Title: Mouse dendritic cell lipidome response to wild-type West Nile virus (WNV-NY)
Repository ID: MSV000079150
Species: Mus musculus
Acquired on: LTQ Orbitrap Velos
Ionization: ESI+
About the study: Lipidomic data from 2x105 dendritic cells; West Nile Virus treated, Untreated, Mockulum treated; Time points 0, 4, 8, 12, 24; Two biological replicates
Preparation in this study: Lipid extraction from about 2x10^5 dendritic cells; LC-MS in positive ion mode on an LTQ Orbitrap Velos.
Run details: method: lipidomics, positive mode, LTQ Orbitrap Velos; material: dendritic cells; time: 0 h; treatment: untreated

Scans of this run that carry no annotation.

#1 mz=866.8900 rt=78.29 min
mass <- c(289.162, 395.438, 397.885, 452.495, 453.538, 465.679, 467.663, 479.560, 480.676, 481.663, 507.733, 508.720, 509.671, 532.551, 533.619, 536.142, 536.773, 537.690, 551.772, 565.672, 573.782, 579.859, 592.405, 593.757, 621.693, 836.876, 848.830, 849.915)
I <- c(20, 39, 14, 89, 53, 15, 18, 17, 95, 86, 46, 69, 100, 13, 12, 13, 43, 43, 14, 53, 16, 22, 16, 31, 12, 13, 46, 31)

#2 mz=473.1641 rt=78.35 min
mass <- c(195.041, 236.272, 237.030, 279.126, 413.156, 417.292, 455.312, 456.354)
I <- c(7, 3, 100, 3, 5, 4, 12, 4)

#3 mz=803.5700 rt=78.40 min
mass <- c(182.062, 197.043, 203.149, 204.163, 219.190, 220.139, 221.228, 381.278, 457.409, 552.573, 559.414, 561.122, 579.361, 603.601, 617.359, 649.151, 662.663, 689.464, 691.578, 709.345, 729.928, 730.554, 731.754, 747.674, 759.769, 767.949, 785.563, 786.663)
I <- c(7, 6, 6, 10, 82, 100, 29, 6, 5, 4, 7, 7, 8, 6, 8, 6, 5, 4, 6, 23, 13, 12, 5, 10, 6, 7, 77, 66)

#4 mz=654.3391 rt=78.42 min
mass <- c(598.991, 637.306, 638.408)
I <- c(4, 100, 2)

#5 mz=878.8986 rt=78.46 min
mass <- c(409.465, 423.418, 437.513, 451.501, 465.559, 483.431, 493.586, 507.519, 521.650, 535.669, 549.645, 551.643, 563.836, 565.602, 577.657, 579.696, 591.797, 605.717, 606.590, 607.680, 650.502, 660.652, 662.665, 684.722, 709.609, 746.756, 786.769, 862.076)
I <- c(30, 44, 38, 30, 44, 3, 61, 100, 26, 28, 4, 6, 8, 3, 14, 29, 3, 22, 4, 6, 3, 4, 6, 3, 3, 3, 3, 7)

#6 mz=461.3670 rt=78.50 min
mass <- c(99.076, 113.078, 123.009, 141.168, 149.015, 155.043, 166.981, 255.302, 287.754, 289.092, 303.267, 305.914, 307.208, 321.123, 321.788, 401.404, 425.351, 443.382, 444.156)
I <- c(39, 6, 2, 61, 13, 43, 3, 3, 3, 100, 69, 2, 43, 27, 2, 2, 3, 10, 6)

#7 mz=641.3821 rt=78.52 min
mass <- c(193.169, 195.080, 197.214, 267.289, 321.144, 339.826, 351.390, 387.404, 397.174, 424.293, 431.501, 485.590, 494.598, 530.577, 531.228, 557.461, 558.979, 565.841, 581.536, 583.527, 584.309, 585.396, 606.314, 607.809, 622.717, 623.633, 624.603, 625.599)
I <- c(7, 100, 5, 19, 7, 15, 5, 9, 6, 11, 7, 5, 9, 11, 5, 6, 5, 6, 15, 15, 5, 13, 10, 7, 13, 51, 51, 6)

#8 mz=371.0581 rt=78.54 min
mass <- c(129.009, 146.989, 161.055, 194.988, 203.233, 237.098, 241.280, 259.223, 268.909, 294.974, 310.977, 328.286, 329.029, 329.996, 353.199, 354.213, 355.090)
I <- c(5, 6, 2, 23, 2, 3, 5, 17, 4, 13, 11, 2, 100, 2, 20, 3, 53)

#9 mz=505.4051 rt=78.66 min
mass <- c(123.139, 195.114, 227.241, 235.291, 247.307, 253.223, 275.311, 281.095, 283.199, 297.277, 311.265, 313.327, 347.228, 364.443, 367.364, 445.661, 447.167, 448.303, 463.433, 468.541, 469.290, 470.343, 478.330, 486.790, 487.514, 488.355, 489.753, 497.075)
I <- c(3, 2, 5, 4, 3, 6, 4, 3, 7, 5, 3, 2, 3, 3, 2, 5, 2, 3, 3, 3, 3, 3, 9, 12, 18, 100, 3, 12)

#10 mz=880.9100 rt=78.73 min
mass <- c(381.469, 410.757, 411.403, 423.496, 438.663, 451.485, 465.451, 486.353, 495.698, 509.574, 522.692, 523.762, 536.750, 537.731, 551.475, 579.663, 581.738, 598.605, 607.783, 621.642, 635.843, 666.462, 691.693, 711.282, 760.344, 809.014, 862.826, 863.834)
I <- c(21, 10, 12, 9, 19, 11, 24, 9, 14, 23, 38, 18, 12, 9, 16, 100, 24, 15, 48, 14, 13, 9, 10, 19, 20, 20, 38, 11)

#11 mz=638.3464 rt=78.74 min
mass <- c(337.027, 393.090, 394.094, 470.123, 525.186, 526.188, 581.247, 582.251)
I <- c(4, 9, 6, 3, 10, 28, 15, 100)

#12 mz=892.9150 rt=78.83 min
mass <- c(395.479, 423.482, 451.514, 479.574, 480.295, 493.575, 507.584, 508.438, 509.174, 521.631, 535.704, 549.793, 563.769, 593.643, 619.874, 621.705, 635.864, 639.529, 641.420, 759.781, 833.073, 857.750, 875.049, 875.919)
I <- c(26, 50, 60, 57, 3, 5, 100, 2, 2, 8, 19, 3, 14, 4, 2, 2, 3, 2, 3, 3, 3, 2, 7, 13)

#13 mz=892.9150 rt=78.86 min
mass <- c(367.446, 423.444, 451.528, 465.554, 479.577, 493.583, 507.687, 521.708, 535.721, 549.651, 563.722, 577.738, 593.655, 620.249, 874.932, 875.995)
I <- c(3, 36, 53, 4, 53, 8, 100, 5, 38, 9, 5, 4, 4, 2, 5, 9)

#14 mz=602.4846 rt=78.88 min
mass <- c(156.186, 197.201, 283.245, 291.995, 329.352, 383.399, 396.278, 397.379, 413.997, 419.453, 430.167, 447.407, 462.086, 463.335, 476.308, 477.248, 525.473, 542.604, 543.475, 545.769, 558.472, 560.619, 566.625, 567.605, 574.328, 584.338, 585.434, 593.568)
I <- c(45, 8, 10, 10, 9, 9, 15, 8, 13, 9, 9, 10, 10, 14, 18, 20, 17, 8, 12, 11, 13, 10, 20, 15, 9, 75, 100, 13)

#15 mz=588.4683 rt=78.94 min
mass <- c(128.114, 142.123, 182.195, 205.147, 224.246, 225.284, 229.281, 253.305, 306.264, 340.251, 374.441, 399.426, 429.503, 444.671, 473.473, 489.322, 500.422, 527.862, 528.478, 529.568, 530.447, 531.582, 544.429, 546.324, 552.786, 570.459, 571.467, 580.400)
I <- c(18, 100, 5, 8, 9, 6, 6, 5, 9, 6, 7, 7, 5, 6, 12, 9, 6, 12, 19, 12, 9, 14, 11, 13, 13, 73, 71, 10)

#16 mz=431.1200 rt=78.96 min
mass <- c(177.001, 209.004, 211.024, 237.123, 248.275, 277.209, 289.217, 307.208, 318.948, 319.926, 320.966, 322.088, 341.266, 342.200, 343.139, 375.276, 395.443, 412.460, 413.297)
I <- c(2, 15, 6, 27, 2, 3, 3, 2, 45, 2, 100, 5, 3, 5, 12, 13, 2, 5, 30)

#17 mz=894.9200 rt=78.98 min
mass <- c(283.355, 334.034, 430.182, 452.555, 453.682, 480.816, 508.887, 509.887, 523.590, 531.510, 553.643, 575.649, 594.771, 633.722, 649.801, 663.971, 671.830, 677.805, 709.594, 823.603, 837.294, 849.172, 877.950, 878.857)
I <- c(6, 7, 9, 17, 23, 10, 19, 13, 7, 11, 11, 10, 22, 11, 17, 5, 15, 28, 25, 12, 18, 22, 100, 34)

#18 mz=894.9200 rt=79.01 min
mass <- c(199.122, 350.250, 427.432, 440.673, 451.488, 481.897, 508.865, 509.772, 523.824, 537.791, 548.660, 560.677, 597.547, 599.698, 637.309, 640.787, 643.293, 644.281, 713.611, 783.626, 785.431, 806.733, 851.683, 852.394, 876.930, 877.925)
I <- c(75, 53, 30, 91, 42, 36, 62, 24, 33, 39, 37, 53, 64, 44, 48, 62, 80, 48, 27, 22, 31, 15, 88, 35, 37, 100)

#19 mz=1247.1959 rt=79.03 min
mass <- c(370.406, 493.726, 535.474, 596.863, 623.732, 624.951, 638.586, 639.511, 695.724, 696.946, 777.489, 791.938, 805.867, 809.824, 862.072, 862.850, 918.040, 946.064, 962.036, 962.988, 974.218, 980.667, 989.891, 991.034, 1009.071, 1135.737, 1169.555, 1186.769)
I <- c(19, 19, 21, 31, 79, 19, 41, 19, 21, 32, 20, 18, 27, 25, 59, 32, 85, 38, 91, 92, 42, 100, 50, 51, 51, 22, 24, 27)

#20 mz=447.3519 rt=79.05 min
mass <- c(85.114, 99.061, 141.091, 149.006, 287.964, 289.077, 307.163)
I <- c(24, 21, 69, 7, 5, 100, 33)

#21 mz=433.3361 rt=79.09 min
mass <- c(98.985, 107.103, 108.875, 147.119, 149.025, 208.955, 210.952, 245.000, 377.095, 398.490)
I <- c(95, 5, 5, 5, 100, 11, 14, 12, 12, 5)

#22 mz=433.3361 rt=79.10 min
mass <- c(85.121, 127.086, 141.123, 149.005, 167.007, 210.966, 244.981, 269.259, 275.142, 279.163, 289.228, 293.090, 307.212, 318.922, 320.928, 322.098, 322.934, 324.043, 345.039, 377.211, 378.173, 391.129, 406.188, 415.336, 416.352)
I <- c(51, 67, 79, 20, 2, 6, 4, 2, 100, 4, 88, 35, 22, 6, 48, 9, 33, 4, 2, 17, 3, 3, 3, 30, 18)

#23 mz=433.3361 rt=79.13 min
mass <- c(99.125, 127.155, 137.178, 141.055, 148.971, 167.039, 209.087, 210.942, 245.147, 274.309, 275.106, 279.188, 289.089, 293.152, 307.180, 318.875, 320.925, 322.967, 323.720, 331.185, 333.362, 345.089, 350.360, 375.206, 377.078, 415.294, 416.299)
I <- c(16, 67, 2, 58, 23, 3, 2, 10, 3, 13, 100, 3, 95, 25, 25, 7, 61, 30, 5, 2, 2, 2, 2, 4, 32, 28, 19)

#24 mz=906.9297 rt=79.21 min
mass <- c(173.150, 311.338, 341.362, 429.083, 448.505, 472.654, 505.411, 507.598, 535.394, 572.667, 605.690, 626.620, 633.371, 668.627, 673.517, 720.726, 774.925, 831.727, 851.306, 862.868, 864.749, 865.986, 889.139, 890.283, 898.155)
I <- c(17, 25, 6, 20, 17, 24, 12, 37, 28, 11, 12, 8, 7, 35, 16, 15, 13, 20, 40, 24, 10, 23, 100, 42, 20)

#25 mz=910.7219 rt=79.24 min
mass <- c(311.372, 439.275, 449.382, 476.174, 515.411, 538.720, 558.373, 602.781, 643.019, 647.826, 656.395, 667.838, 754.541, 827.278, 837.967, 863.739, 872.822, 878.283, 893.142)
I <- c(34, 18, 6, 14, 20, 19, 28, 26, 22, 11, 22, 12, 19, 8, 29, 9, 24, 19, 100)

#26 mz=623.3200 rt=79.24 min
mass <- c(117.011, 147.022, 147.118, 148.122, 159.022, 165.033, 211.054, 215.085, 216.149, 223.054, 224.058, 244.999, 272.211, 280.120, 314.928, 321.033, 322.036, 353.190, 361.101, 377.094, 378.100, 417.164, 433.158, 434.161, 435.164, 454.132, 511.196, 623.323)
I <- c(100, 12, 41, 16, 20, 13, 10, 9, 8, 15, 13, 25, 15, 10, 12, 8, 9, 8, 10, 12, 18, 10, 60, 95, 35, 8, 7, 65)

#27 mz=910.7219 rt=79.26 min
mass <- c(311.325, 347.192, 365.335, 470.310, 507.709, 516.572, 555.422, 587.033, 606.767, 608.540, 609.727, 612.722, 628.341, 629.583, 638.085, 646.918, 664.657, 746.761, 773.833, 814.885, 836.890, 864.910, 866.054, 867.844, 875.013, 892.343, 893.340, 895.187)
I <- c(40, 10, 28, 30, 20, 19, 20, 17, 17, 88, 58, 37, 30, 30, 22, 40, 21, 26, 22, 24, 35, 24, 26, 16, 68, 16, 100, 39)

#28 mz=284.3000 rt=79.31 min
mass <- c(109.977, 123.081, 130.174, 138.158, 143.138, 153.181, 158.184, 169.183, 170.218, 179.206, 185.206, 192.216, 200.221, 213.156, 247.302, 248.251, 249.241, 256.286, 266.255, 267.269)
I <- c(2, 2, 2, 2, 3, 2, 7, 2, 2, 3, 4, 3, 3, 3, 8, 19, 46, 12, 46, 100)

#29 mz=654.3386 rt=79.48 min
mass <- c(636.469, 637.472)
I <- c(16, 100)

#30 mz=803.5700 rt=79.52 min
mass <- c(183.117, 203.144, 219.179, 220.144, 221.238, 341.206, 421.404, 474.528, 506.308, 507.791, 531.867, 547.347, 607.389, 618.002, 709.297, 710.309, 711.628, 724.000, 725.707, 729.031, 730.464, 743.073, 744.579, 768.686, 774.922, 785.519, 786.492, 787.096)
I <- c(6, 11, 81, 91, 33, 6, 6, 7, 11, 6, 6, 6, 9, 10, 19, 31, 8, 8, 6, 10, 8, 17, 6, 12, 10, 52, 100, 6)

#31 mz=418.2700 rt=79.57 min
mass <- c(107.107, 110.100, 165.089, 166.084, 171.211, 172.110, 173.191, 182.196, 216.026, 231.167, 237.067, 251.160, 272.201, 283.214, 292.345, 306.154, 336.210, 358.312, 360.258, 361.261, 362.163, 373.280, 377.345, 383.319, 384.439, 388.326, 399.482, 401.373)
I <- c(4, 4, 17, 13, 6, 10, 6, 11, 6, 4, 5, 10, 9, 8, 5, 13, 6, 23, 4, 16, 100, 12, 9, 7, 7, 15, 9, 58)

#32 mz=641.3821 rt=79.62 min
mass <- c(169.055, 195.017, 238.261, 267.266, 268.219, 283.345, 395.462, 443.418, 453.338, 469.268, 528.590, 531.665, 536.449, 557.428, 564.402, 565.037, 567.257, 578.520, 581.220, 583.443, 584.441, 585.347, 599.450, 605.429, 606.547, 607.783, 623.464, 624.600)
I <- c(7, 89, 4, 25, 4, 24, 5, 5, 7, 5, 5, 5, 5, 4, 19, 6, 4, 5, 9, 9, 9, 22, 6, 18, 7, 5, 100, 82)

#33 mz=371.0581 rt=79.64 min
mass <- c(129.064, 147.104, 195.019, 203.042, 237.091, 241.227, 252.816, 259.120, 268.918, 286.939, 295.045, 311.087, 329.020, 352.417, 353.124, 355.082)
I <- c(5, 4, 22, 2, 3, 3, 2, 13, 5, 3, 11, 9, 100, 2, 17, 40)

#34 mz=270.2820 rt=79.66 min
mass <- c(69.076, 94.103, 95.104, 96.994, 109.120, 112.136, 141.037, 144.171, 156.176, 158.131, 167.090, 178.163, 195.165, 196.154, 210.132, 212.271, 224.028, 228.183, 229.161, 234.956, 236.179, 238.167, 238.914, 241.247, 242.074, 243.027, 252.214, 253.149)
I <- c(3, 3, 3, 10, 13, 3, 7, 7, 3, 100, 3, 3, 3, 9, 8, 3, 3, 23, 4, 22, 3, 8, 3, 3, 8, 4, 75, 57)

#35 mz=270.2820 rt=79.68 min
mass <- c(98.048, 107.092, 116.124, 141.168, 144.064, 154.089, 155.063, 156.149, 158.087, 158.954, 171.174, 172.093, 188.098, 196.109, 197.069, 198.214, 209.985, 211.036, 212.270, 217.069, 226.150, 227.057, 228.134, 229.124, 235.077, 239.988, 252.239, 253.294)
I <- c(5, 3, 3, 3, 9, 3, 3, 13, 100, 10, 6, 3, 11, 5, 4, 5, 20, 7, 4, 4, 9, 3, 14, 3, 3, 3, 86, 31)

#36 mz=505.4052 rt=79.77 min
mass <- c(191.213, 195.186, 227.118, 251.208, 281.233, 282.019, 284.020, 311.271, 323.228, 342.202, 357.217, 363.355, 379.176, 417.488, 445.476, 447.466, 451.456, 452.403, 455.522, 463.463, 469.558, 470.556, 476.832, 478.335, 487.499, 488.395, 489.334, 497.235)
I <- c(3, 4, 3, 7, 3, 3, 3, 4, 4, 2, 8, 3, 4, 3, 8, 7, 2, 4, 3, 4, 6, 4, 6, 11, 77, 100, 3, 6)

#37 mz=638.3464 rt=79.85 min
mass <- c(337.026, 393.090, 394.093, 525.185, 526.188, 581.248, 582.251)
I <- c(4, 10, 7, 9, 27, 15, 100)

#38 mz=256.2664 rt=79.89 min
mass <- c(81.094, 86.098, 111.151, 116.158, 123.126, 170.128, 174.152, 178.161, 180.132, 181.125, 182.031, 185.140, 194.169, 196.235, 197.135, 198.995, 200.246, 210.167, 220.241, 221.187, 222.180, 224.128, 238.303, 239.167)
I <- c(3, 7, 12, 4, 5, 2, 8, 6, 25, 3, 3, 7, 10, 31, 7, 3, 7, 5, 9, 9, 7, 4, 100, 32)

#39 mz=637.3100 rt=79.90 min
mass <- c(393.090, 525.185, 581.249, 637.311)
I <- c(7, 20, 100, 35)

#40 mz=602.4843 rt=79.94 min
mass <- c(128.034, 142.088, 156.142, 186.109, 203.030, 293.194, 309.251, 325.357, 346.156, 369.211, 406.357, 416.442, 471.383, 475.323, 481.155, 542.749, 544.533, 546.530, 555.432, 556.654, 557.316, 565.628, 566.802, 567.572, 583.392, 584.415, 585.546, 593.495)
I <- c(6, 14, 20, 8, 8, 6, 8, 9, 8, 9, 6, 9, 6, 8, 10, 6, 24, 7, 9, 12, 7, 10, 13, 13, 10, 76, 100, 7)

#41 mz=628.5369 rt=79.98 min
mass <- c(195.106, 309.314, 344.225, 345.175, 374.350, 380.362, 422.354, 443.492, 470.005, 480.366, 489.330, 509.098, 513.551, 516.580, 523.646, 525.268, 547.359, 551.551, 552.493, 568.602, 569.403, 570.626, 593.647, 594.744, 610.493, 611.544, 612.664, 625.211)
I <- c(7, 6, 15, 6, 5, 4, 4, 6, 8, 4, 5, 7, 9, 7, 5, 6, 7, 6, 7, 10, 11, 5, 11, 5, 48, 100, 10, 6)

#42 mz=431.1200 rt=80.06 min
mass <- c(208.888, 210.975, 237.096, 274.212, 289.240, 297.314, 305.239, 311.389, 318.956, 320.084, 320.923, 321.895, 341.066, 343.094, 357.322, 360.212, 365.382, 375.202, 389.300, 395.325, 409.944, 412.421, 413.276, 414.407)
I <- c(10, 6, 30, 2, 3, 2, 3, 5, 43, 5, 100, 6, 3, 14, 3, 3, 3, 38, 2, 6, 2, 5, 35, 18)

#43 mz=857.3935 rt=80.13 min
mass <- c(195.111, 219.185, 237.070, 307.278, 399.229, 406.423, 433.267, 519.388, 527.334, 532.507, 535.339, 537.505, 553.768, 618.453, 626.985, 651.665, 659.638, 727.547, 774.156, 795.044, 796.017, 797.867, 816.121, 822.475, 839.110, 839.881, 840.777, 848.792)
I <- c(21, 35, 32, 23, 22, 17, 19, 19, 19, 20, 21, 23, 20, 22, 23, 22, 23, 21, 17, 30, 20, 23, 22, 43, 66, 100, 33, 28)

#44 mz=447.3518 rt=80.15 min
mass <- c(85.105, 99.097, 141.095, 148.932, 289.087, 307.217)
I <- c(27, 20, 61, 6, 100, 33)

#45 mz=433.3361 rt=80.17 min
mass <- c(98.985, 115.063, 147.118, 148.910, 149.025, 206.092, 208.953, 210.952, 244.999, 257.730, 321.040, 370.779, 377.094, 401.800, 406.868)
I <- c(59, 4, 9, 4, 100, 4, 5, 10, 11, 4, 5, 5, 11, 4, 4)

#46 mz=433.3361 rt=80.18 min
mass <- c(85.115, 99.138, 127.070, 141.097, 141.819, 148.977, 167.034, 205.084, 209.026, 211.042, 253.215, 275.157, 275.971, 279.176, 289.252, 293.238, 307.235, 320.948, 321.751, 322.993, 335.309, 373.395, 377.229, 397.412, 415.466, 416.339)
I <- c(51, 15, 60, 67, 2, 23, 7, 2, 5, 7, 4, 100, 3, 5, 87, 26, 27, 66, 12, 33, 5, 5, 18, 4, 28, 19)

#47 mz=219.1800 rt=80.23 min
mass <- c(95.050, 105.046, 141.002, 219.176)
I <- c(10, 10, 100, 94)

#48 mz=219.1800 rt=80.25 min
mass <- c(99.114, 107.123, 111.104, 121.152, 133.164, 137.116, 140.956, 142.024, 149.143, 159.115, 161.124, 162.191, 177.187, 192.146, 203.162)
I <- c(5, 3, 3, 4, 4, 2, 100, 8, 3, 5, 5, 3, 13, 4, 6)

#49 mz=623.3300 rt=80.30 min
mass <- c(117.011, 147.022, 147.118, 159.022, 165.033, 215.085, 215.143, 223.055, 224.057, 271.209, 272.211, 273.215, 279.118, 280.122, 331.090, 336.185, 353.189, 361.099, 378.100, 387.152, 417.162, 429.068, 433.157, 434.162, 435.163, 510.187, 511.194, 623.323)
I <- c(33, 5, 8, 3, 7, 6, 4, 5, 4, 5, 8, 4, 4, 4, 5, 5, 9, 13, 4, 6, 21, 7, 22, 33, 12, 6, 9, 100)

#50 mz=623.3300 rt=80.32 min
mass <- c(239.206, 242.206, 243.257, 271.243, 273.213, 279.160, 335.124, 336.191, 337.216, 353.247, 361.073, 387.273, 417.140, 418.150, 429.101, 433.175, 434.164, 435.083, 509.244, 510.258, 511.259, 566.168, 567.281, 605.500)
I <- c(2, 2, 3, 3, 4, 2, 3, 4, 3, 3, 16, 4, 100, 3, 5, 4, 11, 5, 2, 15, 25, 22, 85, 6)

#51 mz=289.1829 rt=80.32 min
mass <- c(98.985, 106.087, 116.910, 121.030, 125.001, 137.158, 137.167, 144.941, 160.979, 172.973, 173.974, 174.916, 174.972, 190.983, 218.129, 224.969, 229.036, 275.973, 279.985)
I <- c(7, 11, 16, 9, 11, 4, 5, 10, 5, 89, 7, 100, 8, 10, 5, 10, 22, 5, 5)
